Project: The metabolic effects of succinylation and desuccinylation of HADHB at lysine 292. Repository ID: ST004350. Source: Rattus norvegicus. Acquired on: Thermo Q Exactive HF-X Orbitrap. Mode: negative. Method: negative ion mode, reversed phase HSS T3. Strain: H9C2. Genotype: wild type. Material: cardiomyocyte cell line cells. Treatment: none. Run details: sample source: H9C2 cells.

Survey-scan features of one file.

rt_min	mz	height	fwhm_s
1.52	302.0646	1.1e8	8
1.52	134.0464	4.9e7	9
1.52	96.9590	4.7e7	28
1.52	326.1094	3.0e7	8
1.52	112.0506	1.5e7	283
1.52	116.9713	1.4e7	28
1.52	88.0393	1.2e7	30
1.52	179.0554	7.9e6	285
1.52	364.0668	6.8e6	7
1.55	87.0078	1.1e7	8
1.62	87.0078	1.1e7	4
1.63	101.0232	1.6e7	291
1.65	94.9241	1.4e7	7
1.71	239.0770	8.5e6	282
1.73	222.0296	2.4e7	10
1.73	246.0744	1.8e7	12
1.73	284.0308	1.1e7	11
1.73	147.0438	9.7e6	9
1.75	164.0709	3.9e8	10
1.75	351.1327	1.3e7	7
1.75	87.0078	1.1e7	7
1.78	293.0538	6.7e6	9
1.82	87.0078	9.9e6	4
1.83	98.0237	6.8e6	35
1.84	117.0546	1.6e7	10
1.95	96.9589	2.4e7	52
1.95	87.0078	1.1e7	11
1.98	686.1378	8.2e6	9
1.99	218.1028	2.6e8	8
1.99	89.0234	5.2e7	31
1.99	276.0605	1.5e7	9
1.99	316.0798	1.3e7	8
1.99	338.0614	9.2e6	8
2.01	83.0241	9.0e6	7
2.01	300.1069	8.9e6	9
2.02	254.0801	1.9e7	8
2.03	88.0393	1.1e7	37
2.06	87.0078	1.0e7	5
2.07	94.9241	1.1e7	4
2.11	514.2117	7.3e6	7
2.12	94.9241	1.2e7	3
2.14	179.0379	8.4e6	14
2.22	208.1137	2.5e8	6
2.22	266.0712	2.0e7	6
2.22	207.1069	1.8e7	6
2.22	290.1165	1.0e7	8
2.22	244.0896	9.6e6	6
2.22	328.0725	8.2e6	7
2.22	439.2147	7.2e6	4
2.23	434.1842	9.6e6	4
2.23	505.9878	9.4e6	37
2.23	239.0591	8.1e6	6
2.25	203.0822	1.9e8	6
2.25	261.0413	1.5e7	6
2.25	285.0850	7.6e6	8
2.25	116.0495	7.4e6	6
2.25	323.0404	7.3e6	6
2.33	198.0319	1.6e8	5
2.33	255.9909	1.1e7	6
2.33	280.0349	1.1e7	6
2.36	492.6988	3.3e7	6
2.36	117.0546	2.0e7	12
2.36	94.9241	1.0e7	3
2.36	181.0502	9.0e6	10
2.41	449.1837	2.7e7	7
2.41	217.0639	8.2e6	7
2.41	899.3747	7.7e6	7
2.48	167.0194	1.7e7	6
2.48	227.0411	7.0e6	6
2.53	94.9241	1.0e7	11
2.56	129.0546	4.9e8	17
2.63	356.1026	2.3e7	5
2.64	134.0464	4.1e7	6
2.64	332.0595	4.0e7	5
2.64	296.0820	7.2e6	5
2.68	94.9241	9.7e6	10
2.71	89.0234	4.6e7	19
2.73	165.0181	1.2e7	12
2.73	771.3157	1.2e7	7
2.74	88.0393	8.2e6	32
2.77	94.9241	9.1e6	8
2.82	157.0499	7.3e6	8
2.92	89.0234	4.4e7	10
2.93	178.0505	6.7e6	8
2.94	94.9241	8.2e6	8
2.99	87.0078	1.1e7	6
3.03	87.0440	3.6e7	5
3.04	92.9268	1.3e7	14
3.09	141.0160	5.8e7	171
3.12	89.0234	4.2e7	5
3.16	89.0234	4.5e7	12
3.16	231.0692	3.1e7	9
3.17	87.0078	1.1e7	15
3.21	88.0393	8.0e6	30
3.22	96.9589	1.2e7	56
3.29	231.0804	1.3e7	6
3.32	131.0704	3.7e7	11
3.33	87.0078	1.0e7	5
3.34	186.1126	1.3e7	5
3.34	209.0450	1.2e7	8
3.36	89.0234	4.4e7	3
3.42	274.1113	2.2e7	5
3.45	121.0284	3.6e7	7
3.53	171.0654	1.4e7	8
3.55	307.1117	1.3e8	10
3.55	351.1009	1.1e7	9
3.55	373.0825	7.6e6	10
3.56	229.1338	2.8e7	10
3.58	173.0814	9.3e6	8
3.65	143.0703	8.0e6	56
3.71	151.0387	1.0e7	6
3.73	94.9241	6.6e6	3
3.78	92.9268	9.1e6	88
3.81	137.0233	2.9e7	10
3.82	89.0234	4.3e7	10
3.85	573.2715	1.1e7	6
3.88	87.0078	1.1e7	13
3.91	78.9580	1.5e7	10
3.96	101.0597	3.2e7	6
4.01	353.0477	7.9e7	11
4.02	157.0860	1.3e7	34
4.08	255.2319	1.9e7	322
4.10	235.0006	2.9e8	6
4.10	278.9888	1.9e8	6
4.10	150.0009	2.5e7	7
4.10	232.9842	2.3e7	6
4.10	174.9964	1.5e7	6
4.10	317.0016	6.9e6	5
4.10	292.9594	6.9e6	7
4.12	241.0716	4.7e7	5
4.12	149.0088	2.2e7	5
4.12	226.0611	1.7e7	5
4.12	167.0367	1.5e7	5
4.14	165.0397	2.2e8	5
4.14	225.0614	1.4e8	5
4.14	166.0395	2.0e7	5
4.14	201.0168	1.2e7	6
4.14	227.0573	9.4e6	5
4.15	187.0964	3.9e7	6
4.15	331.1326	1.1e7	6
4.16	183.1023	1.4e7	6
4.16	292.1083	1.3e7	5
4.19	126.0599	2.4e9	6
4.19	275.1104	4.9e7	5
4.19	208.0638	3.7e7	8
4.20	125.0533	9.8e7	6
4.20	184.0181	1.9e7	7
4.20	454.1094	1.1e7	8
4.20	96.9588	9.3e6	115
4.20	246.0186	7.6e6	7
4.20	98.0649	7.1e6	4
4.21	270.0787	1.3e7	5
4.22	121.0284	3.5e8	6
4.24	203.0318	7.2e6	5
4.27	145.0860	1.0e7	5
4.29	302.1432	7.5e6	5
4.30	155.0702	8.1e6	5
4.31	241.0375	1.6e7	5
4.32	223.0277	3.9e7	4
4.32	277.0158	9.4e6	5
4.36	116.9713	6.9e6	64
4.37	182.9879	4.4e7	22
4.37	112.9846	2.7e7	28
4.37	356.1265	1.2e7	10
4.40	119.0337	4.8e7	325
4.40	151.0387	9.5e6	6
4.44	89.0234	4.4e7	44
4.44	329.1907	2.4e7	5
4.44	183.1022	1.6e7	6
4.44	87.0078	1.2e7	26
4.46	506.6907	2.0e7	5
4.50	221.0808	5.8e7	4
4.50	207.1054	6.6e6	4
4.51	88.0393	7.9e6	176
4.52	78.9580	1.5e7	22
4.52	87.0078	1.2e7	10
4.56	232.0040	1.5e7	6
4.57	150.0009	2.1e9	5
4.57	138.0187	7.1e7	5
4.59	223.0276	5.6e7	4
4.59	241.0375	2.0e7	4
4.59	224.0279	7.8e6	4
4.59	277.0157	6.7e6	4
4.62	78.9580	1.3e7	17
4.64	183.1022	2.2e7	5
4.64	159.1015	7.3e6	5
4.65	87.0078	1.1e7	5
4.65	317.0149	1.0e7	13
4.65	316.1582	7.3e6	5
4.65	225.1122	7.0e6	5
4.66	201.1129	1.5e7	4
4.70	302.1433	1.3e7	4
4.71	192.0484	7.9e7	6
4.71	333.0915	6.5e7	6
4.71	289.1004	1.6e7	6
4.71	137.0345	8.1e6	6
4.72	171.1015	5.1e7	14
4.73	87.0078	1.1e7	8
4.81	470.1405	2.5e7	4
4.82	228.1595	1.5e7	4
4.83	173.1169	1.4e7	4
4.86	89.0234	4.2e7	13
4.86	365.1165	1.4e7	4
4.87	126.1443	3.7e8	4
4.87	125.1382	6.9e7	4
4.87	208.1476	7.6e6	4
4.91	183.0039	8.3e7	7
4.91	115.0754	6.5e7	4
4.91	149.0597	1.7e7	4
4.91	78.9580	1.2e7	4
4.91	135.0441	1.2e7	7
4.92	147.0442	6.7e6	4
5.00	89.0234	4.2e7	10
5.00	87.0078	1.1e7	13
5.01	197.1179	6.3e7	8
5.02	169.0856	2.2e7	5
5.02	125.0961	1.0e7	5
5.05	152.0340	9.8e6	5
5.06	161.0594	1.0e8	4
5.06	146.0362	5.1e7	4
5.06	221.0808	2.8e7	4
5.06	188.9508	2.1e7	6
5.06	133.0647	1.5e7	4
5.08	165.9780	6.5e7	4
5.08	215.1287	1.8e7	4
5.08	181.9731	6.9e6	5
5.15	89.0234	3.7e7	6
5.15	149.0597	6.8e6	5
5.16	357.0616	9.7e6	4
5.17	253.1436	9.4e6	4
5.18	242.1763	2.3e8	4
5.18	278.1527	9.1e6	4
5.21	173.1169	8.8e6	5
5.22	89.0234	3.8e7	10
5.22	87.0078	1.1e7	12
5.22	201.1129	1.1e7	5
5.23	152.0340	2.7e7	4
5.25	185.1176	1.4e7	13
5.26	558.2282	9.2e6	4
5.27	223.0278	1.4e7	4
5.31	149.0597	1.5e8	4
5.31	231.0635	8.0e6	4
5.35	163.0757	1.7e8	4
5.35	526.2224	5.2e7	4
5.36	290.1403	9.1e6	4
5.38	259.0966	1.9e7	5
5.38	244.1363	9.6e6	8
5.41	265.1440	1.1e7	8
5.41	556.2153	8.4e6	4
5.45	223.0281	7.3e6	5
5.46	229.1432	1.8e7	4
5.47	197.0200	1.2e7	4
5.48	411.3055	5.7e7	4
5.48	447.2810	6.7e6	3
5.52	249.1128	1.8e7	4
5.53	129.0908	5.2e7	4
5.53	199.0967	1.2e7	4
5.56	261.1120	1.4e8	4
5.56	217.1224	1.3e7	4
5.57	141.0909	6.9e6	5
5.58	241.1439	5.2e7	4
5.58	197.1537	1.9e7	4
5.58	221.0808	1.6e7	6
5.60	183.1022	8.8e7	5
5.60	89.0234	3.5e7	10
5.60	139.1115	2.7e7	4
5.60	297.0471	1.3e7	5
5.62	213.1490	8.3e6	5
5.63	237.1129	1.7e7	4
5.63	78.9580	9.5e6	38
5.66	215.1288	3.1e7	4
5.70	217.1224	1.5e7	4
5.71	199.1329	2.1e7	8
5.72	297.0469	5.0e7	4
5.72	223.0275	3.0e7	4
5.72	315.0569	1.1e7	4
5.72	351.0339	8.5e6	4
5.72	211.0351	8.4e6	5
5.75	251.1278	4.2e7	4
5.75	309.1341	6.7e6	5
5.77	89.0234	3.4e7	8
5.78	193.0860	3.6e7	4
5.78	197.1179	2.5e7	5
5.82	243.1599	2.3e7	4
5.83	197.0201	3.5e7	5
5.86	241.1439	1.1e7	4
5.87	285.2066	9.9e6	10
5.88	143.1067	6.1e7	5
5.88	270.2070	9.3e6	5
5.90	239.0592	1.7e9	5
5.90	223.0275	1.0e9	5
5.90	275.0370	2.6e7	5
5.90	299.0800	1.3e7	5
5.90	277.0331	1.2e7	5
5.90	226.0244	1.1e7	4
5.90	241.0395	1.1e7	5
5.90	91.0213	1.0e7	4
5.90	313.0791	7.2e6	4
5.90	276.0360	6.8e6	5
5.91	89.0234	3.5e7	13
5.92	163.0750	2.3e7	5
5.92	206.1172	1.3e7	3
5.92	87.0078	9.9e6	65
5.93	253.1437	2.4e7	4
5.93	209.1538	1.6e7	4
5.93	761.5794	9.3e6	23
5.97	116.9276	1.2e8	100
5.97	311.1853	7.6e6	5
5.98	411.3054	1.0e9	5
5.98	823.6216	4.5e8	3
5.98	447.2821	1.4e8	5
5.98	471.3246	6.0e7	6
5.98	509.2838	3.4e7	5
5.98	845.5960	1.8e7	4
5.98	91.5127	1.6e7	3
5.98	117.9275	1.4e7	96
5.98	410.2998	1.3e7	5
5.98	822.6090	1.3e7	3
5.98	91.6246	1.1e7	3
5.98	102.8248	7.6e6	6
5.98	859.5996	6.9e6	4
5.98	474.3002	6.6e6	4
5.98	114.9330	6.5e6	101
6.02	161.0594	1.8e7	5
6.02	146.0362	9.5e6	5
6.03	493.3095	7.2e6	9
6.05	144.1098	1.3e9	5
6.05	143.1066	1.9e8	5
6.05	226.1129	1.1e7	5
6.05	204.1317	6.8e6	4
6.06	225.1484	1.9e7	5
6.10	213.1490	2.2e7	6
6.12	177.0915	3.6e7	5
6.15	293.1749	4.0e7	4
6.15	257.1755	1.4e7	5
6.15	236.1047	1.1e7	4
6.16	167.1063	2.4e7	5
6.17	155.1065	1.9e7	4
6.19	489.2126	1.5e7	5
6.20	221.1021	3.4e7	4
6.20	281.1244	1.2e7	4
6.20	149.0596	6.7e6	7
6.21	251.1641	1.0e7	10
6.21	191.1068	6.5e6	5
6.25	259.0966	1.5e7	5
6.25	299.0268	1.5e7	5
6.27	169.1222	1.0e7	12
6.29	247.1327	7.7e6	5
6.29	194.0815	7.4e6	5
6.30	395.3106	2.8e7	4
6.30	396.3125	1.2e7	4
6.30	455.3321	8.7e6	4
6.30	211.0351	8.3e6	6
6.31	87.0439	7.8e6	8
6.35	251.1279	1.7e7	5
6.35	489.2126	1.4e7	6
6.36	211.1327	3.1e8	5
6.36	167.1434	4.0e7	5
6.36	195.1381	3.3e7	5
6.37	239.1285	6.9e7	5
6.37	154.0625	1.9e7	5
6.37	526.3173	1.3e7	5
6.37	790.5591	8.7e6	32
6.39	160.1408	5.5e8	5
6.39	89.0234	2.6e7	16
6.39	227.1639	1.9e7	6
6.39	524.2991	1.9e7	32
6.39	818.5952	1.4e7	28
6.39	761.5788	1.3e7	31
6.39	722.5135	1.3e7	26
6.39	436.3360	8.5e6	6
6.39	746.5074	7.0e6	30
6.39	816.5766	6.8e6	27
6.40	157.1220	5.7e8	6
6.40	473.2193	7.9e7	5
6.40	748.5253	1.5e7	30
6.40	522.2844	1.2e7	32
6.40	449.1736	1.1e7	5
6.40	750.5421	8.5e6	29
6.40	571.3245	6.5e6	5
6.41	293.1750	8.1e7	5
6.41	299.0260	2.0e7	6
6.42	498.2632	2.2e7	7
6.42	313.2367	7.8e6	9
6.44	311.1848	1.4e7	5
6.44	600.3258	6.8e6	13
6.45	249.1488	1.9e7	5
6.45	544.3066	8.3e6	8
6.47	291.1236	1.3e8	5
6.47	285.2067	7.0e6	9
6.50	371.0639	1.5e7	9
6.50	87.0438	1.2e7	6
6.51	450.2627	6.6e6	10
6.54	552.3284	1.9e7	7
6.58	455.3321	4.6e7	5
6.58	792.6304	1.4e7	3
6.60	395.3105	1.4e8	5
6.60	500.2754	8.6e7	9
6.60	524.2739	6.3e7	5
6.60	241.1801	1.3e7	6
